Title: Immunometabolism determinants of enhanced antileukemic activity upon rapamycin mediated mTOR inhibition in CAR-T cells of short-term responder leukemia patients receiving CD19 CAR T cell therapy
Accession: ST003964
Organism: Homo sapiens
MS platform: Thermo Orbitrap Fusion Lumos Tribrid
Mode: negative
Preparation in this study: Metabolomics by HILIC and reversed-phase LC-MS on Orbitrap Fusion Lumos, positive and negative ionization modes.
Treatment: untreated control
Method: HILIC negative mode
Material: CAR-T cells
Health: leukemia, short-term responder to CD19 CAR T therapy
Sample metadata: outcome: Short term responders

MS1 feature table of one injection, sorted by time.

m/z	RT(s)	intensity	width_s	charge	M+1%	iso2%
171.0121	110	2.5e5	12	-	-	-
211.0977	110	1.0e5	70	-	-	-
225.1497	110	5.9e4	13	-	-	-
324.1798	111	7.7e4	5	-	-	-
193.0904	111	6.2e4	9	-	-	-
116.9237	111	5.9e4	4	-	-	-
114.9206	111	4.9e4	13	-	-	-
119.9470	112	1.1e5	45	-	-	-
264.1584	112	4.9e4	3	-	-	-
121.9441	112	4.6e4	36	-	-	-
185.0819	112	1.3e5	73	-	-	-
229.1083	112	6.2e4	76	-	-	-
378.1537	112	4.1e4	24	-	-	-
173.1183	113	4.5e5	11	1	11	-
116.9322	113	1.1e5	15	-	-	-
225.1133	113	4.2e4	46	-	-	-
271.2279	113	1.7e5	38	1	19	-
288.0294	113	4.5e4	9	-	-	-
303.1814	114	5.5e4	6	-	-	-
741.5286	114	4.5e4	36	-	-	-
432.9539	114	8.2e4	173	-	-	-
120.0203	114	5.6e4	102	-	-	-
299.1866	114	4.1e4	6	-	-	-
285.2073	115	1.0e5	76	-	-	-
96.0091	115	4.2e4	47	-	-	-
243.1602	116	1.3e5	16	-	-	-
257.2122	116	7.5e4	12	-	-	-
191.1078	116	1.0e5	342	-	-	-
173.0042	116	7.3e4	56	-	-	-
114.9899	116	6.9e4	344	-	-	-
264.9508	116	4.4e4	32	-	-	-
237.1497	116	4.2e4	9	-	-	-
98.9491	117	5.2e4	234	-	-	-
497.1679	117	5.0e4	185	-	-	-
94.9251	117	4.2e4	36	-	-	-
143.0714	117	3.6e5	23	-	-	-
158.9457	117	9.2e4	25	-	-	-
369.9975	117	8.0e4	62	-	-	-
283.1553	117	4.7e4	16	-	-	-
71.9998	118	5.4e4	317	-	-	-
114.0656	118	1.3e5	7	-	-	-
214.0793	118	9.4e4	7	-	-	-
241.0724	118	6.4e4	13	-	-	-
92.9281	118	5.6e4	56	-	-	-
311.2230	118	4.2e4	46	-	-	-
135.0451	119	1.6e5	19	-	-	-
131.0727	119	9.9e4	5	-	-	-
116.9229	119	6.6e4	5	-	-	-
198.1136	119	5.3e4	15	-	-	-
213.0768	119	5.1e4	93	-	-	-
361.0566	119	4.4e4	6	-	-	-
130.9573	120	6.3e4	57	-	-	-
328.1683	120	5.2e4	71	-	-	-
94.9950	120	5.0e4	44	-	-	-
365.2674	121	1.3e5	76	-	-	-
337.2363	121	8.8e4	75	-	-	-
158.9331	121	7.8e4	5	-	-	-
243.1965	121	6.8e4	15	-	-	-
371.0661	121	6.2e4	139	-	-	-
229.1810	121	5.9e4	29	-	-	-
109.0408	121	4.7e4	28	-	-	-
197.0819	121	4.4e4	49	-	-	-
766.5402	121	4.3e4	16	-	-	-
116.9346	121	9.5e4	24	-	-	-
238.9129	121	4.8e4	57	-	-	-
289.1656	122	5.5e4	13	-	-	-
334.1146	122	4.1e4	6	-	-	-
163.0612	123	7.7e4	13	-	-	-
335.1084	123	5.9e4	13	-	-	-
187.0612	123	5.5e4	212	-	-	-
313.2385	124	6.2e4	79	-	-	-
333.1112	124	1.9e5	13	-	-	-
160.9355	124	1.8e5	61	-	-	-
271.1915	124	7.8e4	21	-	-	-
287.2231	124	5.0e4	22	-	-	-
121.0777	124	4.2e4	43	-	-	-
204.1241	125	1.3e5	9	-	-	-
271.9630	125	1.0e5	73	-	-	-
357.1557	125	2.6e5	16	-	-	-
263.0231	125	1.1e5	16	-	-	-
158.9464	125	9.0e4	21	-	-	-
96.9696	126	1.1e5	92	-	-	-
452.4114	126	4.2e4	32	-	-	-
299.1865	127	4.4e4	36	-	-	-
290.1761	127	9.1e4	88	-	-	-
202.9576	127	4.6e4	10	-	-	-
215.1652	128	6.9e4	31	-	-	-
88.0149	128	6.4e4	5	-	-	-
180.0416	128	5.8e4	90	-	-	-
78.9591	128	5.5e4	94	-	-	-
112.0153	128	1.0e5	32	-	-	-
341.9661	129	1.1e5	65	-	-	-
142.0203	129	1.1e5	86	-	-	-
128.0354	129	5.1e4	83	-	-	-
288.0293	129	4.6e4	9	-	-	-
159.0663	130	1.9e5	72	-	-	-
166.0509	130	1.8e5	12	-	-	-
112.9893	130	1.5e5	34	-	-	-
88.0150	130	7.5e4	11	-	-	-
287.9698	130	7.3e4	20	-	-	-
358.1593	130	5.1e4	12	-	-	-
351.1346	130	4.1e4	32	-	-	-
133.9917	131	4.0e5	17	-	-	-
195.0493	131	2.2e5	36	-	-	-
232.9247	131	2.0e5	74	-	-	-
352.2132	131	1.9e5	340	-	-	-
379.2522	131	1.2e5	74	-	-	-
118.9328	131	1.1e5	157	-	-	-
391.2861	131	6.1e4	12	-	-	-
305.9868	131	6.0e4	82	-	-	-
211.0589	131	4.6e4	18	-	-	-
159.1027	131	1.4e5	19	-	-	-
246.9843	131	5.1e4	38	-	-	-
229.1445	132	1.2e5	31	-	-	-
217.0540	132	7.6e4	12	-	-	-
80.9652	132	7.0e4	18	-	-	-
381.3741	132	4.4e4	51	-	-	-
263.9400	132	4.6e5	79	1	16	-
401.0338	132	4.6e4	24	-	-	-
214.1448	133	3.0e5	9	1	13	-
196.9944	133	1.9e5	83	-	-	-
221.0820	133	1.4e5	8	-	-	-
216.8537	133	1.4e5	151	-	-	-
156.0014	133	1.2e5	216	-	-	-
298.1563	133	1.1e5	239	-	-	-
241.1082	133	7.9e4	83	-	-	-
217.1082	133	6.1e4	74	-	-	-
114.9206	133	5.3e4	24	-	-	-
257.1031	133	4.9e4	78	-	-	-
118.9695	133	4.2e4	47	-	-	-
758.5811	133	4.2e4	4	-	-	-
763.5950	133	4.2e4	9	-	-	-
116.9325	133	1.4e5	38	-	-	-
310.1744	133	1.1e5	128	-	-	-
126.0560	133	4.9e4	36	-	-	-
293.1953	135	4.1e4	36	-	-	-
145.0506	135	1.3e5	51	-	-	-
256.9611	136	1.1e5	69	-	-	-
127.0765	136	5.5e4	53	-	-	-
112.9991	136	2.1e5	11	-	-	-
275.1500	136	7.7e4	10	-	-	-
125.0357	136	6.5e4	11	-	-	-
136.9913	137	2.5e5	25	-	-	-
114.9493	137	2.0e5	207	-	-	-
351.2205	137	6.4e4	76	-	-	-
254.0307	137	4.3e4	7	-	-	-
159.9425	137	1.8e5	228	-	-	-
112.9817	137	1.1e5	17	-	-	-
115.0260	137	7.6e4	79	-	-	-
325.1664	137	4.8e4	88	-	-	-
263.9498	138	3.9e5	80	-	-	-
265.9469	138	1.4e5	70	-	-	-
226.1085	138	6.0e4	197	-	-	-
257.1759	138	9.5e4	23	-	-	-
273.1345	138	6.3e4	346	-	-	-
185.9624	138	5.7e4	159	-	-	-
341.2698	138	5.5e4	91	-	-	-
284.9695	138	4.1e4	27	-	-	-
112.9900	139	1.5e5	36	-	-	-
158.9468	139	9.2e4	13	-	-	-
129.0306	140	8.7e4	54	-	-	-
114.9206	141	4.6e4	5	-	-	-
118.9269	143	3.4e5	189	-	-	-
329.1525	143	7.1e4	78	-	-	-
150.0019	143	4.2e4	53	-	-	-
234.9210	143	4.1e4	26	-	-	-
375.1791	143	9.9e4	74	-	-	-
146.0248	143	6.3e4	276	-	-	-
222.0772	143	4.4e4	23	-	-	-
323.9612	144	1.0e5	74	-	-	-
288.0294	144	4.7e4	10	-	-	-
174.8871	144	4.2e4	14	-	-	-
287.2232	144	4.1e4	17	-	-	-
220.1469	144	2.0e5	332	-	-	-
257.9473	144	1.0e5	221	-	-	-
317.1607	144	5.4e4	76	-	-	-
268.1303	144	5.1e4	84	-	-	-
158.9313	145	6.6e4	23	-	-	-
97.0408	146	4.5e4	18	-	-	-
88.0150	146	6.9e4	21	-	-	-
283.9632	146	5.2e4	66	-	-	-
116.9333	147	1.4e5	37	-	-	-
112.9820	147	9.8e4	11	-	-	-
116.9248	147	9.6e4	7	-	-	-
102.0197	147	9.5e4	64	-	-	-
158.9331	147	8.3e4	7	-	-	-
235.1214	147	1.7e5	338	-	-	-
222.1582	147	1.0e5	332	-	-	-
112.9898	148	1.2e5	10	-	-	-
292.1918	148	1.1e5	74	-	-	-
203.9731	148	9.6e4	139	-	-	-
141.8947	148	8.6e4	44	-	-	-
419.2571	148	8.0e4	7	-	-	-
88.0040	148	7.1e4	120	-	-	-
114.9205	148	4.6e4	8	-	-	-
161.9356	148	4.2e4	48	-	-	-
179.0544	148	4.9e5	47	1	10	-
285.8880	148	1.6e5	123	-	-	-
346.2601	148	6.1e4	85	-	-	-
341.1963	148	4.1e4	43	-	-	-
